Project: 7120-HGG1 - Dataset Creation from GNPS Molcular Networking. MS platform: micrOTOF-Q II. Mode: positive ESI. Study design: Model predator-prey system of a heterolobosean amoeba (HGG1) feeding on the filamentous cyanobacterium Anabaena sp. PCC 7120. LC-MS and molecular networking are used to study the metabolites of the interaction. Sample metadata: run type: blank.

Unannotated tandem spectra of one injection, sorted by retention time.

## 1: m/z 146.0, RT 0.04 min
95.0 195
107.0 115
108.5 103
115.0 120
116.0 114
116.5 297
117.5 193
122.0 204
124.0 999
125.0 142
125.5 111
133.0 192
134.9 208
135.5 230

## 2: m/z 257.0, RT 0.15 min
107.9 80
116.0 88
135.0 999
135.9 71
151.0 139
153.0 617
169.0 157
176.9 90
178.9 99
197.0 533
198.0 160
199.0 101
215.0 55
239.1 86

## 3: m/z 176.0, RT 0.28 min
95.0 209
99.5 115
101.0 200
104.0 64
108.0 77
108.5 295
109.5 58
116.0 999
117.5 787
118.5 144
125.0 593
126.5 155
146.0 339
147.0 77

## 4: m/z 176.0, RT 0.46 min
95.0 170
101.0 173
104.0 127
108.5 500
116.0 907
116.5 83
117.0 197
117.5 999
118.0 81
125.0 888
125.5 102
126.5 223
138.5 126
146.0 315

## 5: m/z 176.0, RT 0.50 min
95.0 126
99.5 117
101.0 171
108.5 350
116.0 945
116.5 115
117.0 205
117.5 999
118.0 167
125.0 815
126.0 135
126.5 180
138.5 146
146.0 449

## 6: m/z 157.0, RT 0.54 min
79.0 999
80.0 44
81.0 78
95.0 44
104.0 99
108.5 35
116.0 134
117.0 33
117.5 233
125.0 166
126.0 29
129.0 30
138.5 31
146.0 46

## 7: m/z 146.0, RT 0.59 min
86.0 97
95.0 85
104.0 74
115.0 185
116.0 192
116.5 125
117.5 84
122.0 143
124.0 999
125.0 176
125.5 83
126.5 70
133.0 79
134.9 240

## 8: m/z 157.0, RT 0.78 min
79.0 999
80.0 22
81.0 41
86.0 45
104.0 25
108.5 36
116.0 179
117.5 109
118.5 42
125.0 164
126.0 23
127.5 25
138.5 45
146.0 50

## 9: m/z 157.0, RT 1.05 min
79.0 999
80.0 44
81.0 15
95.0 67
99.5 20
104.0 19
107.0 36
108.5 51
116.0 110
117.0 15
117.5 68
125.0 196
126.5 22
146.0 56

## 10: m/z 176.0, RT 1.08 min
95.0 79
99.5 70
101.0 201
107.0 110
108.5 441
116.0 999
117.5 824
118.5 75
125.0 495
126.0 125
126.5 307
127.5 125
136.5 74
146.0 448

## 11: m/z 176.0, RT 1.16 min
95.0 104
101.0 262
104.0 100
108.5 521
116.0 915
117.5 999
125.0 860
125.5 111
126.0 95
126.5 250
127.5 89
138.5 90
146.0 198
147.0 128

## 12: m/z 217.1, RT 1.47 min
108.5 243
116.0 730
117.5 334
125.0 999
125.5 140
126.0 162
126.5 217
127.5 88
138.5 138
146.0 719
146.5 147
147.5 164
151.0 105
167.5 96

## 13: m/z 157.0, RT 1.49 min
79.0 999
81.0 41
95.0 20
99.5 38
104.0 60
108.5 30
116.0 179
117.0 24
117.5 205
119.0 18
125.0 198
126.5 28
137.0 21
146.0 49

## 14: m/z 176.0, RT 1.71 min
86.0 139
95.0 308
99.5 186
101.0 160
104.0 251
107.0 155
108.5 619
116.0 996
117.5 999
125.0 902
126.0 141
126.5 292
138.5 141
146.0 383

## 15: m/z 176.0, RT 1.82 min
90.5 101
95.0 79
101.0 215
108.5 269
116.0 731
117.0 81
117.5 999
118.0 99
118.5 77
125.0 666
126.5 272
129.0 94
137.0 77
146.0 277

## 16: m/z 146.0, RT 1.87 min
106.0 139
115.0 224
116.0 259
116.5 228
116.9 163
117.5 349
122.0 345
124.0 999
124.5 141
125.0 718
125.5 190
132.0 141
134.9 353
135.5 192

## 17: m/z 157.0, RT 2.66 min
79.0 999
81.0 35
95.0 38
104.0 71
108.5 77
116.0 195
117.0 28
117.5 182
118.0 36
118.5 34
125.0 350
126.0 46
137.0 37
146.0 61

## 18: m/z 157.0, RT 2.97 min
79.0 999
80.0 44
95.0 105
104.0 60
108.5 133
109.0 33
109.5 34
116.0 309
117.5 246
118.0 44
125.0 271
126.5 50
146.0 82
146.5 33

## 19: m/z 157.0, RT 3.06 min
77.0 30
79.0 999
80.0 27
99.5 25
104.0 30
108.5 95
116.0 221
116.5 24
117.0 66
117.5 250
125.0 170
136.5 27
137.0 39
146.0 87

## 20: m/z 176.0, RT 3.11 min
90.5 156
99.5 214
100.0 76
101.0 248
108.5 384
116.0 748
117.5 999
118.0 103
118.5 80
125.0 612
125.5 109
134.0 80
136.5 109
146.0 567

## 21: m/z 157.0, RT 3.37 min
77.0 38
79.0 999
86.0 38
95.0 63
104.0 45
108.5 91
116.0 144
116.5 38
117.5 246
118.0 85
125.0 243
129.0 38
138.5 42
146.0 63

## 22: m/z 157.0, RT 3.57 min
79.0 999
81.0 43
86.0 34
90.5 34
104.0 80
108.5 73
116.0 151
117.0 59
117.5 280
118.5 44
125.0 301
136.5 30
140.5 31
146.0 70

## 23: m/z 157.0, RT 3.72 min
64.0 64
79.0 999
104.0 54
107.0 72
108.5 86
109.5 77
116.0 129
117.5 230
118.5 154
125.0 357
127.0 66
127.5 75
139.0 74
146.0 57

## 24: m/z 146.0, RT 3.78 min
103.9 95
105.9 111
116.0 186
116.5 69
117.2 96
117.5 75
122.0 999
123.0 51
124.0 306
125.0 89
132.0 51
133.0 93
134.0 75
134.9 98

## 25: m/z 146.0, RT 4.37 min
103.9 126
107.0 72
117.5 121
122.0 999
124.0 185
125.0 164
132.0 130
133.0 87
134.0 109
135.5 113
137.0 81

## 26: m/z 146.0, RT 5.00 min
103.9 60
116.0 152
117.5 117
122.0 999
124.0 269
129.0 43
132.0 76
134.0 50

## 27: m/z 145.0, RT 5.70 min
103.9 98
122.0 999
123.0 100
124.0 234
132.0 84
134.0 85

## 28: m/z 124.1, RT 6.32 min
83.1 52
124.1 999

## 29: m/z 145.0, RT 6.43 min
103.9 204
122.0 999
123.0 37
124.0 215
132.0 159
134.0 30
145.0 68

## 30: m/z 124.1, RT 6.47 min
88.0 63
122.1 38
124.1 999

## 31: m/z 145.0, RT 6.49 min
103.9 116
105.9 43
122.0 999
123.0 25
124.0 120
132.0 47
132.9 42
134.0 39
145.0 47

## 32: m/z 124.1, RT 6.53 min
97.0 84
107.1 44
124.0 147
124.1 999

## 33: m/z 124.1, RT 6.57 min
108.1 82
124.0 59
124.1 999

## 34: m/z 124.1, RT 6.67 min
83.0 51
84.0 75
107.0 89
124.1 999

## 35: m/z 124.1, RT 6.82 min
83.0 48
107.1 86
109.0 45
124.1 999

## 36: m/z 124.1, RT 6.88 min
107.1 51
124.1 999

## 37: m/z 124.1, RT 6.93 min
107.1 88
124.0 56
124.1 999

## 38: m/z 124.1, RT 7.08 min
67.0 59
107.0 54
118.1 65
124.0 76
124.1 999

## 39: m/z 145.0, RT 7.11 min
103.9 199
122.0 999
124.0 192
132.0 105
134.0 85
145.0 41

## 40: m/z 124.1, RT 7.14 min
83.0 44
106.1 23
115.0 32
122.0 29
124.0 27
124.1 999

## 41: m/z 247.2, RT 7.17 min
83.0 32
107.0 60
124.1 999
125.1 88
148.1 117
165.1 64
189.1 41
245.1 21
247.2 122

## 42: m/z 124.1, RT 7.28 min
107.1 23
124.0 29
124.1 999

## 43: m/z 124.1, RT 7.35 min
84.0 27
107.1 29
124.0 62
124.1 999

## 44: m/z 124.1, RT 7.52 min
72.1 23
80.3 26
83.0 32
107.1 32
108.0 42
124.0 19
124.1 999

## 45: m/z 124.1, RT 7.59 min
83.0 24
107.1 13
108.1 26
122.1 12
124.1 999

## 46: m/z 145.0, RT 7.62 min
101.1 22
103.9 144
105.9 43
122.0 999
123.0 61
124.0 415
132.0 177
133.9 29
145.0 26

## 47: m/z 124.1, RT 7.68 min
83.0 25
107.0 32
124.0 32
124.1 999

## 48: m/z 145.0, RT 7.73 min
64.9 14
103.9 124
105.9 42
122.0 999
123.0 18
124.0 346
132.0 211
133.9 19
145.0 42

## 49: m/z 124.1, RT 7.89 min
83.1 27
100.2 13
107.1 19
108.1 27
122.1 10
124.1 999

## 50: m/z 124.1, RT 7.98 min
83.0 29
107.1 12
109.1 7
122.1 10
124.0 22
124.1 999

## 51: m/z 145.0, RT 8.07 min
85.0 15
102.1 14
103.9 155
105.9 20
122.0 999
123.0 22
124.0 283
124.1 14
132.0 126
134.0 53
145.0 52

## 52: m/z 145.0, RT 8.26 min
103.9 165
105.9 53
122.0 999
122.1 11
123.0 18
124.0 269
125.1 13
132.0 104
134.0 29
145.0 27

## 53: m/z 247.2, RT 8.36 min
106.1 61
108.1 55
124.1 999
125.1 169
148.1 154
163.1 55
165.1 162
189.1 80
206.1 61
245.1 82
247.2 82

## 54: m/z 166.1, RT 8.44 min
83.0 57
84.0 37
107.1 56
123.1 83
124.1 999
125.1 80
126.1 56
137.1 28
138.1 37
148.1 112
151.1 28
164.1 32
166.1 298

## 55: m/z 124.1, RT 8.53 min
83.0 24
105.9 12
107.1 16
124.0 39
124.1 999

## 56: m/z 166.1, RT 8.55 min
83.0 101
122.1 49
123.1 54
124.1 999
125.1 160
148.1 176
149.1 46
164.1 48
166.1 403

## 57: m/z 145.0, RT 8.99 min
103.9 90
105.9 24
122.0 999
123.0 30
124.0 227
132.0 133
134.0 23
145.0 60

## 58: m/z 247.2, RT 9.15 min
108.0 113
124.1 999
125.1 85
148.1 61
163.0 154
164.0 59
174.1 61
186.0 82
187.0 54
189.0 61
207.1 108
245.1 72
247.1 95
247.2 124

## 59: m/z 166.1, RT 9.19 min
122.1 51
123.1 72
124.1 999
125.1 148
126.1 56
138.1 82
148.1 173
164.1 112
166.1 312

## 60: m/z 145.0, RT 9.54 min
103.9 149
105.9 44
122.0 999
123.0 26
124.0 318
132.0 90
134.0 48
145.0 46

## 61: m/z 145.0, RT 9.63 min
103.9 207
105.0 14
105.9 33
122.0 999
123.0 31
124.0 315
132.0 106
134.0 60
145.0 69
145.1 16

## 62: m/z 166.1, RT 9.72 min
83.1 52
111.1 34
123.1 44
124.1 999
125.1 146
126.1 65
148.1 314
149.1 81
164.1 145
166.1 58

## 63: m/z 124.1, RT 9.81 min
83.0 40
106.0 9
106.1 10
107.0 21
108.1 11
124.0 12
124.1 999

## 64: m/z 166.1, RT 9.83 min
110.0 91
122.1 85
123.1 121
124.1 999
125.1 189
137.1 55
148.1 271
149.1 59
150.1 93
164.1 414
166.1 165

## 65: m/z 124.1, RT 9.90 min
66.0 15
83.0 44
86.6 11
107.0 33
108.1 8
122.1 10
124.0 25
124.1 999
124.4 10

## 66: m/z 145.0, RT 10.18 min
103.9 95
105.9 32
122.0 999
123.0 32
124.0 372
132.0 112
133.0 10
134.0 33
145.0 45

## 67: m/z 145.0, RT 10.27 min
103.9 99
105.9 67
122.0 999
123.0 35
124.0 302
132.0 122
134.0 41
145.0 87
145.1 10

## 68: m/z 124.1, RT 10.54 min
83.1 32
84.0 15
107.0 54
124.0 11
124.1 999

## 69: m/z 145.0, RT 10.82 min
103.9 91
105.9 35
122.0 999
123.0 28
124.0 256
132.0 116
134.0 13
145.0 50

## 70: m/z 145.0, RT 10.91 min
103.9 146
105.9 20
122.0 999
123.0 19
124.0 325
132.0 155
134.0 65
145.0 64

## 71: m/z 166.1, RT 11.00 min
83.0 148
97.1 57
107.1 57
110.1 84
122.1 44
123.0 52
123.1 64
124.1 999
125.1 248
137.1 49
148.1 73
149.1 87
164.1 79
166.1 496

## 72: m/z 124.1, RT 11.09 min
83.0 12
106.1 6
107.1 56
108.1 10
110.1 9
122.1 9
124.0 19
124.1 999

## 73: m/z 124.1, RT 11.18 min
82.1 12
83.0 29
84.0 9
96.1 9
107.0 23
108.1 21
122.1 14
124.0 8
124.1 999

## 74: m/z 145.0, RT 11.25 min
103.9 137
106.0 24
122.0 999
123.0 13
124.0 338
132.0 150
134.0 46
145.0 61

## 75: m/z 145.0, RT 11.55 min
62.9 19
84.0 19
103.9 197
105.9 21
112.0 12
122.0 999
123.0 43
124.0 331
132.0 183
132.1 19
133.0 12
134.0 20
145.0 72

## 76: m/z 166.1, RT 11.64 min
107.1 144
108.9 89
122.1 50
123.1 165
124.1 999
125.1 161
134.1 50
147.1 104
148.1 135
150.1 48
166.1 379

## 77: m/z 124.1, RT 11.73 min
82.1 15
83.0 28
84.0 9
85.0 9
105.9 12
106.1 9
107.1 21
108.1 8
122.1 16
124.0 9
124.1 999

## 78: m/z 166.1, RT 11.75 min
83.0 58
96.1 59
107.1 98
109.1 110
121.1 46
123.1 74
124.1 999
125.1 89
147.1 89
148.1 181
149.1 135
164.1 102
166.1 243

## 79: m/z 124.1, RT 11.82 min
83.0 14
105.1 9
105.9 8
106.1 19
107.1 33
122.0 13
122.1 11
124.0 24
124.1 999

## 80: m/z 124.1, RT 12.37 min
83.0 39
107.1 25
124.0 13
124.1 999

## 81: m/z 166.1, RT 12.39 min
109.1 123
110.0 83
121.1 98
123.1 112
124.1 999
125.1 119
137.1 100
139.1 58
147.1 73
148.1 273
149.1 139
150.1 75
164.1 223
166.1 354

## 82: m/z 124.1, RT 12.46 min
83.0 50
84.1 11
107.1 28
109.1 6
124.0 24
124.1 999

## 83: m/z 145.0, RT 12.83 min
103.9 97
105.9 38
122.0 999
123.0 42
124.0 251
132.0 121
134.0 50
145.0 45

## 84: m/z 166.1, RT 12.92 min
83.0 79
110.1 52
121.1 49
124.1 999
125.1 167
137.1 57
147.1 70
148.1 212
149.1 57
150.1 60
164.1 180
166.1 242

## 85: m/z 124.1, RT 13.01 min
82.1 13
83.0 15
84.1 13
97.1 9
105.1 9
106.0 10
107.0 39
109.1 15
122.1 9
124.0 14
124.1 999

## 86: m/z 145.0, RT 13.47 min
103.9 170
105.9 21
122.0 999
123.0 29
124.0 238
132.0 133
134.0 33
145.0 37

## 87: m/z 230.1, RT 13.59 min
107.1 135
120.0 102
121.0 47
124.1 192
144.0 44
145.1 38
148.1 156
149.1 70
164.0 36
182.0 47
189.1 119
210.1 55
214.5 33
230.1 999

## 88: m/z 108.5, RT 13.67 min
72.9 82
87.0 635
87.5 93
88.0 110
95.0 265
96.0 999
96.5 84
97.0 94
98.5 480
99.9 124
104.0 235
105.0 436
106.0 150
106.5 168

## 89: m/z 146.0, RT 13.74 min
95.0 79
108.5 93
115.0 92
116.0 148
116.5 203
116.9 102
117.5 193
124.0 999
124.5 84
125.0 142
125.5 124
126.5 68
133.0 91
134.9 179

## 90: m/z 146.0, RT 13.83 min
95.0 84
104.0 65
107.0 59
115.0 85
116.0 217
116.5 200
116.9 87
117.5 107
123.0 94
124.0 999
125.0 185
133.0 62
134.9 149
135.5 67

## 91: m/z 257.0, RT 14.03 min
126.0 70
135.0 999
137.0 67
152.0 89
153.0 438
156.1 72
178.9 417
186.0 60
196.0 70
197.0 431
198.9 175
213.9 67
233.0 65
257.0 91
